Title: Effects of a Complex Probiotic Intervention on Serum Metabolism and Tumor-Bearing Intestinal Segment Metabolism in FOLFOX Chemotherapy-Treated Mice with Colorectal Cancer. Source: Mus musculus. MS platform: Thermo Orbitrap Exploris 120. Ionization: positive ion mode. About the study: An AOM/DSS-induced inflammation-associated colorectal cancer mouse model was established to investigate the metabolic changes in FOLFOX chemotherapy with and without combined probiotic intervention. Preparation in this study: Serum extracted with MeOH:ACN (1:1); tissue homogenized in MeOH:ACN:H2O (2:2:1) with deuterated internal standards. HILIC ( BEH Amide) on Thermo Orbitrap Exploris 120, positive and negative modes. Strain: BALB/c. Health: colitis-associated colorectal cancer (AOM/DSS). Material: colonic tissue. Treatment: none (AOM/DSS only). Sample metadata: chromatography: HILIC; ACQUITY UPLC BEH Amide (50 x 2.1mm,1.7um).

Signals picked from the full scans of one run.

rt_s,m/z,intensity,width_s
152,219.134,2.8e6,9
152,89.035,2.5e6,3
153,220.118,6.3e6,3
153,127.098,2.7e6,3
153,74.096,2.6e6,3
154,118.086,3.5e8,3
154,235.165,3.7e7,2
154,156.042,1.1e7,3
154,280.129,8.2e6,3
154,176.139,6.4e6,3
154,144.102,2.6e6,3
155,257.147,1.8e7,2
155,273.121,4.2e6,3
156,221.186,4.5e7,3
157,104.107,6.5e8,6
157,105.110,3.6e7,4
157,207.207,3.3e6,3
158,86.096,3.0e6,4
158,270.202,2.8e6,4
158,183.062,9.0e6,4
160,105.110,2.0e7,3
162,276.180,4.4e6,3
163,150.058,8.3e6,5
163,142.035,2.6e6,12
163,167.048,2.3e6,31
164,218.138,6.6e8,3
164,181.028,7.7e6,22
164,219.136,2.8e6,5
164,240.120,2.5e6,3
165,282.119,2.1e6,7
165,165.051,1.6e7,21
166,140.002,7.7e6,10
166,124.024,3.0e6,9
167,139.050,3.5e6,3
167,215.139,2.6e6,3
167,127.098,2.1e6,9
167,142.134,2.1e6,5
167,146.165,3.4e6,12
168,350.218,6.2e6,3
168,387.035,3.8e6,5
168,260.160,3.6e6,4
168,175.119,2.5e6,8
169,126.022,1.5e8,4
169,251.036,2.1e7,4
169,501.065,1.9e7,3
169,626.080,1.2e7,3
169,376.051,6.5e6,3
169,751.095,4.6e6,3
169,127.025,3.4e6,4
169,876.109,2.6e6,3
169,143.048,2.4e6,4
170,274.165,2.5e6,3
171,138.055,3.5e6,3
171,72.081,3.4e6,2
173,118.086,2.5e7,4
174,137.071,5.6e6,4
175,229.154,7.8e6,3
175,120.102,1.2e8,6
175,102.091,1.2e7,6
175,130.097,3.7e6,11
177,241.155,9.9e6,3
177,130.086,5.5e6,3
178,204.122,1.3e9,3
178,116.070,7.0e7,3
178,205.121,6.0e6,3
178,70.065,2.7e6,3
178,407.238,2.3e6,2
179,262.165,7.8e6,3
181,104.107,8.9e6,15
181,102.091,8.4e6,8
181,278.951,3.1e6,6
182,176.875,6.4e7,4
182,136.940,4.7e7,3
182,94.929,2.5e7,5
182,234.917,1.7e7,3
182,332.894,6.2e6,3
182,96.928,3.8e6,4
182,314.787,5.7e6,5
185,130.097,4.0e6,19
185,146.165,3.6e6,20
186,188.175,4.8e6,58
187,248.148,2.1e8,3
187,260.171,5.4e6,5
187,76.076,4.3e6,2
187,85.132,2.7e6,3
188,84.126,3.2e6,2
189,169.257,1.7e7,3
189,84.126,1.3e7,3
189,148.042,7.6e6,6
189,160.200,7.4e6,3
189,168.251,4.3e6,3
189,190.107,4.3e6,3
190,205.100,3.8e6,3
190,85.132,9.5e7,4
190,166.086,3.1e6,4
190,160.901,2.6e6,18
191,217.118,2.5e6,4
193,176.128,2.5e7,3
194,187.107,1.4e7,3
195,162.112,6.3e6,4
197,158.165,6.9e6,20
197,417.245,4.2e6,3
197,132.066,3.8e6,3
197,175.119,3.2e6,3
197,218.113,2.3e6,2
197,174.087,2.2e6,7
198,90.055,4.1e7,3
198,322.187,3.9e6,2
198,129.066,2.5e6,3
199,265.111,4.6e6,6
199,132.076,4.4e8,2
200,316.921,4.3e6,9
200,250.949,3.1e6,8
201,104.992,3.2e7,5
201,154.059,1.7e7,3
201,128.953,1.5e7,5
201,263.146,1.4e7,3
201,186.995,1.2e7,4
201,176.040,1.2e7,3
201,234.918,9.1e6,9
201,268.998,9.0e6,3
201,274.910,8.9e6,9
201,216.033,3.9e6,3
201,282.005,3.9e6,3
201,136.048,3.5e6,3
201,321.997,3.4e6,4
201,168.946,3.4e6,13
201,226.988,3.3e6,4
201,292.959,2.8e6,4
201,285.128,2.2e6,3
201,387.969,2.2e6,4
201,132.070,4.1e6,5
201,340.882,4.1e6,9
203,176.128,6.8e6,3
203,184.094,3.8e6,3
204,162.112,1.5e9,4
204,103.039,4.2e6,4
204,163.110,3.8e6,4
205,192.123,7.4e6,10
207,146.092,4.8e6,5
209,117.066,2.7e7,3
209,122.076,8.7e6,4
209,121.079,4.4e6,3
209,158.165,6.9e6,17
209,146.165,2.9e6,12
212,148.042,3.5e7,3
212,256.094,2.8e6,7
213,147.076,3.2e7,3
213,241.094,2.1e7,3
213,130.050,8.2e6,3
213,87.044,7.0e6,2
213,263.076,5.6e6,3
213,229.154,4.5e6,3
213,191.040,3.0e6,8
213,104.070,4.6e7,3
213,86.060,7.6e6,3
214,93.082,2.6e6,3
215,120.102,1.3e7,6
215,189.123,7.1e6,4
215,147.076,2.2e7,6
215,130.050,5.6e6,6
215,241.154,5.0e6,4
215,112.087,2.5e6,6
217,146.117,2.5e8,3
218,274.187,2.4e6,3
219,175.119,3.2e6,6
220,118.086,2.8e7,2
220,132.102,1.3e7,3
220,146.165,2.6e6,3
220,100.076,2.4e6,3
220,104.107,1.2e7,2
220,101.060,4.9e6,3
220,622.171,2.5e6,5
221,160.133,2.0e8,3
221,280.092,1.8e8,5
221,537.194,1.8e8,4
221,526.197,7.8e6,3
221,654.749,6.4e6,3
221,221.018,4.6e6,5
221,298.063,2.5e6,6
222,258.109,3.9e9,3
222,515.212,3.3e8,3
222,794.297,5.7e7,3
222,553.168,2.2e7,4
222,284.106,2.0e7,3
222,104.107,2.0e7,4
222,523.199,1.7e7,3
222,772.315,1.5e7,3
222,665.746,1.5e7,3
222,184.073,1.4e7,4
222,537.696,6.5e6,3
222,125.001,5.9e6,3
222,283.110,4.6e6,3
222,522.202,4.6e6,3
222,673.733,3.9e6,3
222,810.271,3.7e6,3
222,545.181,2.7e6,3
222,619.187,2.4e6,2
222,708.233,2.2e6,3
222,88.256,2.2e6,3
222,362.083,3.4e7,5
222,483.186,2.1e7,3
222,501.197,2.0e7,3
222,780.281,8.7e6,3
222,361.087,7.7e6,5
222,762.271,7.6e6,3
222,262.103,6.8e6,4
222,530.187,5.4e6,3
222,261.604,2.1e6,3
223,226.084,5.0e8,4
223,523.178,2.5e7,3
223,505.168,1.6e7,3
223,336.087,8.5e6,6
223,539.154,4.4e6,3
223,248.113,4.4e6,2
223,404.131,4.2e6,5
223,386.120,3.5e6,5
223,244.094,2.7e6,4
223,384.065,2.5e6,5
223,521.143,2.4e6,3
223,227.081,2.1e6,4
224,296.066,3.7e7,6
224,248.066,2.7e7,4
224,264.040,6.5e6,4
224,266.076,3.3e6,4
224,282.050,3.1e6,3
224,495.148,5.1e6,3
224,517.129,2.8e6,3
225,216.063,1.1e7,4
225,238.045,1.1e7,3
225,431.119,2.9e6,3
225,453.101,2.5e6,3
226,260.027,4.8e6,4
226,148.060,3.5e7,5
226,154.074,1.9e7,5
226,130.050,5.6e6,6
227,120.102,6.6e6,18
228,262.128,7.8e6,3
228,132.077,3.0e6,7
229,355.011,2.2e7,3
229,147.076,1.2e7,7
229,359.007,8.2e6,3
229,376.993,5.4e6,3
229,315.080,3.9e6,3
229,405.209,2.9e6,3
229,176.103,2.8e6,7
232,242.078,1.3e8,3
232,264.061,1.2e7,3
232,280.035,2.7e6,3
232,175.119,4.9e6,8
232,276.167,2.9e6,6
233,158.165,5.8e6,15
233,256.094,4.9e6,5
234,200.032,3.3e6,3
234,72.081,2.2e6,8
235,245.113,4.0e6,3
235,261.144,1.2e7,3
235,260.172,4.1e6,5
236,260.053,4.7e6,4
236,282.035,3.7e6,4
236,156.077,3.0e6,8
236,114.066,2.4e6,13
237,246.156,4.7e7,3
237,401.061,3.2e6,3
237,213.123,2.5e6,4
237,308.091,2.5e6,6
237,249.119,2.4e6,3
240,248.021,3.9e6,4
240,593.003,2.9e6,4
240,707.997,2.9e6,4
240,363.015,2.6e6,4
240,937.985,2.3e6,3
240,478.009,2.2e6,4
243,150.112,2.9e6,14
244,310.176,2.4e6,4
245,293.098,1.1e7,7
245,335.074,7.1e6,3
245,226.084,5.8e6,8
245,147.076,5.0e6,4
245,357.056,3.0e6,3
245,83.060,2.5e6,55
245,258.110,1.9e7,9
245,348.070,4.0e6,6
248,212.043,6.6e6,3
248,308.091,3.3e6,16
249,315.080,8.0e6,4
249,246.156,2.8e6,12
250,247.094,4.8e6,7
250,420.163,2.4e6,3
250,114.066,2.3e6,65
251,322.070,3.0e6,4
255,304.162,2.3e6,4
256,277.103,2.4e6,4
261,156.077,5.1e6,29
261,158.165,3.1e6,23
263,247.094,2.2e6,18
269,233.149,6.4e6,3
272,142.026,5.0e6,8
273,272.089,2.2e7,7
274,613.159,7.7e6,6
277,262.050,2.7e7,7
278,184.073,3.2e8,7
278,206.055,3.4e6,7
278,367.139,2.1e6,5
280,203.150,3.2e6,24
285,242.642,3.5e6,3
287,235.092,2.2e6,38
290,83.060,2.5e6,17
292,175.119,1.8e7,27
295,189.160,2.8e6,11
300,156.077,4.2e6,34
301,83.060,2.7e6,9
301,246.181,6.3e6,4
314,83.060,3.3e6,3
315,158.165,2.6e6,35
319,83.060,2.7e6,5
347,74.096,3.0e6,3
357,74.096,7.4e6,10
